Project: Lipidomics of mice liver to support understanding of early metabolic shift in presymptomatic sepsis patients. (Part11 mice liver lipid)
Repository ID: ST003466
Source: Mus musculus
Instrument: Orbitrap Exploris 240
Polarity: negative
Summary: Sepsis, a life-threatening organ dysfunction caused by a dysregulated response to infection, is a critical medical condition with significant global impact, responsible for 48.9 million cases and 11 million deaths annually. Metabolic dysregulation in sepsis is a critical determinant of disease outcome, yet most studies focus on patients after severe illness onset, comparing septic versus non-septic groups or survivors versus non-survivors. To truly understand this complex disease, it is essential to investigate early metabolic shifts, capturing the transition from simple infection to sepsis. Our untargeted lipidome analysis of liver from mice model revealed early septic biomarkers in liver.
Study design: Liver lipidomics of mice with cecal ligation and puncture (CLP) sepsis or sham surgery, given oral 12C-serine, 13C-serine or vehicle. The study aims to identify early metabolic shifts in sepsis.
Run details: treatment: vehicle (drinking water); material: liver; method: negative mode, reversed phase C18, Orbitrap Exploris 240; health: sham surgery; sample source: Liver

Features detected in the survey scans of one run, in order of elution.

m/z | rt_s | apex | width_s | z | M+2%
914.009 | 261 | 1.9e5 | 6 | 1 | 108
924.038 | 261 | 7.6e4 | 5 | 1 | 68
905.113 | 262 | 4.2e5 | 7 | 1 | 58
877.117 | 262 | 7.2e4 | 5 | - | -
831.113 | 264 | 2.0e5 | 5 | 1 | 56
803.104 | 264 | 1.3e5 | 5 | 1 | 53
801.141 | 264 | 1.0e5 | 6 | - | -
769.502 | 265 | 3.9e5 | 5 | 1 | 13
203.087 | 265 | 1.1e5 | 13 | - | -
813.975 | 266 | 1.1e5 | 5 | 1 | -
788.075 | 266 | 9.1e4 | 5 | - | -
593.122 | 266 | 8.1e4 | 5 | 1 | -
789.073 | 266 | 7.7e4 | 5 | - | -
780.043 | 266 | 6.9e4 | 4 | - | -
767.988 | 266 | 4.3e5 | 4 | 1 | 18
774.021 | 266 | 4.1e5 | 5 | 1 | 73
755.962 | 266 | 2.9e5 | 5 | 1 | 51
753.964 | 266 | 2.2e5 | 5 | 1 | -
815.972 | 266 | 1.3e5 | 4 | 1 | 43
769.148 | 266 | 1.3e5 | 5 | 1 | 47
805.077 | 266 | 1.3e5 | 4 | 1 | 54
790.072 | 266 | 1.0e5 | 3 | 1 | -
824.003 | 266 | 9.5e4 | 5 | 1 | 97
786.999 | 266 | 8.7e4 | 5 | - | -
722.049 | 266 | 8.4e4 | 4 | 1 | -
784.050 | 266 | 8.0e4 | 5 | 1 | 41
640.129 | 266 | 7.8e4 | 4 | 1 | -
788.000 | 266 | 7.4e4 | 5 | 1 | 46
695.130 | 267 | 1.8e5 | 5 | 1 | 42
257.819 | 269 | 1.2e5 | 42 | - | -
618.477 | 270 | 3.1e5 | 5 | 1 | 11
574.451 | 270 | 1.5e5 | 5 | 1 | -
346.177 | 270 | 1.3e5 | 4 | - | -
829.133 | 278 | 1.2e5 | 6 | 1 | 61
254.957 | 278 | 9.5e4 | 57 | - | -
618.477 | 278 | 1.5e5 | 6 | 1 | -
574.451 | 278 | 9.1e4 | 5 | 1 | -
881.518 | 280 | 3.0e5 | 5 | 1 | 18
205.840 | 280 | 2.8e5 | 38 | - | -
249.978 | 280 | 2.2e5 | 3 | - | -
